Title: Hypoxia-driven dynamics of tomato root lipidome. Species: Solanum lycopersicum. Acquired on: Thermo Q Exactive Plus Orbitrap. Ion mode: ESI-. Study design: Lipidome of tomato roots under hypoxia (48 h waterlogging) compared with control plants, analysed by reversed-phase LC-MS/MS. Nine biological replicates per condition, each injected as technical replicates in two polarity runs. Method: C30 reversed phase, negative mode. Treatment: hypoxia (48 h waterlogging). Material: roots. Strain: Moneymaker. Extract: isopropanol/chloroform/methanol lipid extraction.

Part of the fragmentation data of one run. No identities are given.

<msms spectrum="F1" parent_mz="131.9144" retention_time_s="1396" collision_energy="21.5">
<m_z>99.924 100.932 115.919</m_z>
<I>6 6 100</I>
</msms>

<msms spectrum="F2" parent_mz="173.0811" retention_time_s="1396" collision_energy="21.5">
<m_z>57.033 59.012 71.047 99.924 111.080 115.920 116.927 129.091 129.878 173.081</m_z>
<I>4 10 3 11 51 6 8 3 17 100</I>
</msms>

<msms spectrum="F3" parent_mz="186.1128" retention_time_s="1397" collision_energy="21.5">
<m_z>125.096 139.888 142.897 158.892 186.113</m_z>
<I>46 3 14 17 100</I>
</msms>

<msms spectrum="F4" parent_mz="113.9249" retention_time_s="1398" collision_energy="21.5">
<m_z>68.994 69.998 97.930 113.925</m_z>
<I>63 56 11 100</I>
</msms>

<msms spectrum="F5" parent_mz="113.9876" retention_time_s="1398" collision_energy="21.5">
<m_z>68.994 69.998 97.930 113.988</m_z>
<I>100 89 24 18</I>
</msms>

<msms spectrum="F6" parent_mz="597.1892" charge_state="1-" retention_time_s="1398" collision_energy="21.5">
<m_z>100.932 112.984 115.919 158.975</m_z>
<I>16 11 38 100</I>
</msms>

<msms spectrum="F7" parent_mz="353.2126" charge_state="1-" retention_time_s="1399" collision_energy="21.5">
<m_z>71.087 71.092 71.095 88.010 206.757 211.210 284.727 353.212</m_z>
<I>7 6 5 2 2 3 2 100</I>
</msms>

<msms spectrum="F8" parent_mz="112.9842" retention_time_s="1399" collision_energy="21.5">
<m_z>68.994 112.984</m_z>
<I>100 9</I>
</msms>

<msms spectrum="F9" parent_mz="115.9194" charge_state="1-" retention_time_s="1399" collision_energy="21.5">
<m_z>99.924 115.919</m_z>
<I>13 100</I>
</msms>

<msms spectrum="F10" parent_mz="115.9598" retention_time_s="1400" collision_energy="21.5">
<m_z>99.924</m_z>
<I>100</I>
</msms>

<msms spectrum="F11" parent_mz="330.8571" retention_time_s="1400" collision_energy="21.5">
<m_z>69.035 70.328 70.332 80.406 92.446 93.302 94.524 120.253 203.599 210.286 240.825</m_z>
<I>5 31 9 5 5 6 5 5 6 5 100</I>
</msms>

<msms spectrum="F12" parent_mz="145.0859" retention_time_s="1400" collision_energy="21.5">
<m_z>99.924 100.932 101.932 115.919 116.920 116.927</m_z>
<I>4 61 7 100 9 4</I>
</msms>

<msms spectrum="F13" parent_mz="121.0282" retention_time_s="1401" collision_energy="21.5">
<m_z>94.028 121.028</m_z>
<I>4 100</I>
</msms>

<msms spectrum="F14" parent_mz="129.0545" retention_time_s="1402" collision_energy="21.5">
<m_z>52.966 55.963 84.937 85.028 98.876 99.924 101.023 129.055</m_z>
<I>14 14 33 59 20 100 22 24</I>
</msms>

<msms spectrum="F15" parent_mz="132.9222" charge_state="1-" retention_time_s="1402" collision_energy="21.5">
<m_z>100.932 115.919 116.920 132.922</m_z>
<I>9 100 4 18</I>
</msms>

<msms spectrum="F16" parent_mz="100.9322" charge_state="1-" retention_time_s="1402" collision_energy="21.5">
<m_z>99.924 100.898 100.925 100.932 100.963</m_z>
<I>27 1 25 100 1</I>
</msms>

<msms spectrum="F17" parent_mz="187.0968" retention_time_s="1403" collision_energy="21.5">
<m_z>70.064 70.068 99.924 125.096 126.100 142.897 143.898 158.892 159.893 187.097</m_z>
<I>11 8 5 55 2 17 25 26 34 100</I>
</msms>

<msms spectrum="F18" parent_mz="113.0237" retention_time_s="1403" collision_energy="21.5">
<m_z>68.994</m_z>
<I>100</I>
</msms>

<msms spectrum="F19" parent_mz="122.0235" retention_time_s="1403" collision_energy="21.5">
<m_z>60.903 70.946 93.031 94.028 113.129 122.024</m_z>
<I>9 49 8 41 9 100</I>
</msms>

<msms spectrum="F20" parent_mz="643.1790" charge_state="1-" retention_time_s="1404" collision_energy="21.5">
<m_z>100.932 115.919 158.975</m_z>
<I>20 54 100</I>
</msms>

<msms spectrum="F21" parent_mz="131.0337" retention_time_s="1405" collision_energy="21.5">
<m_z>69.033 85.065 87.044 98.938 99.924 99.930 113.925 131.034</m_z>
<I>5 7 28 6 26 4 100 9</I>
</msms>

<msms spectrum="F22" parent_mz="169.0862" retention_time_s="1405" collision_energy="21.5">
<m_z>70.942 70.946 71.049 97.065 101.940 125.059 125.096 169.086</m_z>
<I>25 19 7 15 8 19 100 66</I>
</msms>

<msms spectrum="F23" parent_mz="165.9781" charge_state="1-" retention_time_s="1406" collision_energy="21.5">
<m_z>70.087 70.091 134.006 165.978</m_z>
<I>1 3 1 100</I>
</msms>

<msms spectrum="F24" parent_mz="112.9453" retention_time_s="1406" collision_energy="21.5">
<m_z>68.994</m_z>
<I>100</I>
</msms>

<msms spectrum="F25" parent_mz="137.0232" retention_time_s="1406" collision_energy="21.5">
<m_z>67.965 93.033 108.020 137.023</m_z>
<I>6 100 13 90</I>
</msms>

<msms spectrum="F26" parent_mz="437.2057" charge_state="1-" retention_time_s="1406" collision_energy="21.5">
<m_z>68.994 70.066 112.984</m_z>
<I>9 22 100</I>
</msms>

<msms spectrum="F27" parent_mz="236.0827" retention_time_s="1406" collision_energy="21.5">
<m_z>89.114 90.932 91.930 101.930 103.919 107.925 145.930 148.868 162.892 174.009 176.024 178.040 203.940 204.940 236.083</m_z>
<I>6 7 22 7 16 7 8 6 10 23 76 100 16 16 24</I>
</msms>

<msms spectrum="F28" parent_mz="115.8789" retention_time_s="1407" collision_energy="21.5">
<m_z>71.090 99.924</m_z>
<I>5 100</I>
</msms>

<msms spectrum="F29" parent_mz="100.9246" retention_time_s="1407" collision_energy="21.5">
<m_z>99.924 100.901 100.925 100.932 100.966</m_z>
<I>31 1 30 100 1</I>
</msms>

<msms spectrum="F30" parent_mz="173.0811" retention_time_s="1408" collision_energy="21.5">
<m_z>59.012 99.924 100.932 111.080 115.919 116.927 125.927 127.112 129.878 145.035 155.886 173.081</m_z>
<I>6 11 4 46 9 10 6 4 17 4 5 100</I>
</msms>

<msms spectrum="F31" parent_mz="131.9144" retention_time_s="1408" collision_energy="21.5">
<m_z>68.948 99.924 100.932 115.919</m_z>
<I>11 6 6 100</I>
</msms>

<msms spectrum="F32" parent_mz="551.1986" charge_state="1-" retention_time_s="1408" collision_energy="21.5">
<m_z>68.994 112.984</m_z>
<I>11 100</I>
</msms>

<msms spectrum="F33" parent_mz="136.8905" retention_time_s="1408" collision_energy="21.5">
<m_z>93.033 136.891</m_z>
<I>24 100</I>
</msms>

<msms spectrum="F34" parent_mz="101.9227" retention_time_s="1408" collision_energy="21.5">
<m_z>70.983 99.924 101.923</m_z>
<I>13 94 100</I>
</msms>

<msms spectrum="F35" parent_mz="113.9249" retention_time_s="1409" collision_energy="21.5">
<m_z>59.049 68.994 69.998 97.930 113.925</m_z>
<I>3 49 46 10 100</I>
</msms>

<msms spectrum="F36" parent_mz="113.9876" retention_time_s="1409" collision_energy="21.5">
<m_z>59.049 68.994 69.998 97.930 113.988</m_z>
<I>5 100 86 26 20</I>
</msms>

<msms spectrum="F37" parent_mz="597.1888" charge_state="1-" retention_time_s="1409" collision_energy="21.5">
<m_z>100.932 112.984 115.919 158.974</m_z>
<I>14 16 41 100</I>
</msms>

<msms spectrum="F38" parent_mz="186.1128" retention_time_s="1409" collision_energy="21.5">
<m_z>64.958 65.087 74.042 83.919 99.925 115.919 125.096 127.888 139.888 141.904 142.897 158.892 186.113</m_z>
<I>2 2 3 2 3 3 51 3 6 3 20 25 100</I>
</msms>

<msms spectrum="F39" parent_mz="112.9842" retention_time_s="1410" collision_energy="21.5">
<m_z>68.994 112.984</m_z>
<I>100 9</I>
</msms>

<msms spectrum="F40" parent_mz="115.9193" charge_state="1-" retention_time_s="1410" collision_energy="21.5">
<m_z>69.326 99.924 115.919</m_z>
<I>5 12 100</I>
</msms>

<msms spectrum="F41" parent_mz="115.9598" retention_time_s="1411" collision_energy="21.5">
<m_z>69.968 99.924</m_z>
<I>5 100</I>
</msms>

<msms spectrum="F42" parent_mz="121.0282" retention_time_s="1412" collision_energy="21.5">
<m_z>100.924 121.028</m_z>
<I>2 100</I>
</msms>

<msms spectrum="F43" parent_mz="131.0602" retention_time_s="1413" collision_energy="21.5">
<m_z>53.915 61.957 85.064 87.044 99.924 99.946 113.925 131.060</m_z>
<I>5 4 9 38 21 4 74 100</I>
</msms>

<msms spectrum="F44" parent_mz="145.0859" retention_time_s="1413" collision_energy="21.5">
<m_z>83.049 99.924 100.932 101.060 101.932 115.919 116.919 116.927 145.085</m_z>
<I>6 5 67 5 7 100 11 4 4</I>
</msms>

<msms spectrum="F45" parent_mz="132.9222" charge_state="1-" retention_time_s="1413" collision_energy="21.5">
<m_z>100.932 115.919 132.922</m_z>
<I>6 100 18</I>
</msms>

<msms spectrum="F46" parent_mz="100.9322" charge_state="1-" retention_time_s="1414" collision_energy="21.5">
<m_z>99.924 100.901 100.925 100.932 100.958 100.966</m_z>
<I>36 1 34 100 1 2</I>
</msms>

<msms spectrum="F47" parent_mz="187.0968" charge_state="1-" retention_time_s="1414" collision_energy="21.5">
<m_z>59.012 70.067 70.975 115.920 125.096 126.099 142.897 143.898 158.892 159.893 169.087 187.097</m_z>
<I>2 19 2 3 57 4 4 5 11 14 3 100</I>
</msms>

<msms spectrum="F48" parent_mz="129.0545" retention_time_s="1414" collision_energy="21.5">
<m_z>85.028 101.023 129.054</m_z>
<I>100 34 46</I>
</msms>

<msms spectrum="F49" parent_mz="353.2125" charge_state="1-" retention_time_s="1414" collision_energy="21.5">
<m_z>70.096 152.889 162.834 353.213</m_z>
<I>32 4 4 100</I>
</msms>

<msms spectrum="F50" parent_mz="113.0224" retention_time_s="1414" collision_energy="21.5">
<m_z>68.994</m_z>
<I>100</I>
</msms>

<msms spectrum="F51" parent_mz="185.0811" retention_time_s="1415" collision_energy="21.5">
<m_z>77.098 122.907 125.096 138.890 140.899 141.091 156.894 179.786 185.081</m_z>
<I>9 10 31 10 35 100 52 12 64</I>
</msms>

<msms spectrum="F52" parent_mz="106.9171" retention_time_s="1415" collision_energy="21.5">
<m_z>71.082 71.085 71.090 71.093 79.945 89.924 106.917</m_z>
<I>16 14 47 32 15 33 100</I>
</msms>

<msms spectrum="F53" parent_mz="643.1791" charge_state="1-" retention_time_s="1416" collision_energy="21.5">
<m_z>52.997 70.894 100.932 115.919 158.974 222.795 366.802</m_z>
<I>7 46 21 47 100 9 10</I>
</msms>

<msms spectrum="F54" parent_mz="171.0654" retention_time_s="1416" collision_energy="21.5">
<m_z>127.075 171.065</m_z>
<I>100 58</I>
</msms>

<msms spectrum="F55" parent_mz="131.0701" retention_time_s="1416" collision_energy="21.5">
<m_z>53.946 66.009 85.064 87.044 99.924 113.925 131.070</m_z>
<I>13 17 31 100 26 79 63</I>
</msms>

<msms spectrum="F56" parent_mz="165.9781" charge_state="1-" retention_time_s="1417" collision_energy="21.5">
<m_z>57.974 70.085 70.090 134.006 165.978</m_z>
<I>1 1 4 1 100</I>
</msms>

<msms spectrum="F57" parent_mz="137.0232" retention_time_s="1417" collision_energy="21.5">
<m_z>93.033 137.024</m_z>
<I>90 100</I>
</msms>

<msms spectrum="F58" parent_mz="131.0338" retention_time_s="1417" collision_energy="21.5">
<m_z>59.969 62.998 68.034 85.064 87.044 88.893 99.924 113.925 117.108 131.034</m_z>
<I>16 18 20 44 100 18 31 82 20 55</I>
</msms>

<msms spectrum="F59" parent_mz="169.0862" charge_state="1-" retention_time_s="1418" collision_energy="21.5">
<m_z>65.025 70.944 85.972 97.064 103.992 125.059 125.096 167.026 169.086</m_z>
<I>8 31 6 8 6 13 100 6 49</I>
</msms>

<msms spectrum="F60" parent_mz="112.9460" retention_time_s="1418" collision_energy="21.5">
<m_z>68.994</m_z>
<I>100</I>
</msms>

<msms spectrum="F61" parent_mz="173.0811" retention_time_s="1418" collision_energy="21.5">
<m_z>59.012 111.080 123.952 127.111 129.090 166.821 173.081</m_z>
<I>8 55 4 4 7 3 100</I>
</msms>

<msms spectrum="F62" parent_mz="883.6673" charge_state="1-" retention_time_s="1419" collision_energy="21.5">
<m_z>70.062 70.066 143.899 168.191 881.604</m_z>
<I>21 100 15 14 16</I>
</msms>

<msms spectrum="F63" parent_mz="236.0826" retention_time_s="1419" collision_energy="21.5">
<m_z>91.930 103.919 107.925 121.020 135.992 174.009 176.025 178.040 216.250 219.233 225.995 236.083</m_z>
<I>27 24 12 6 9 28 77 100 6 16 7 24</I>
</msms>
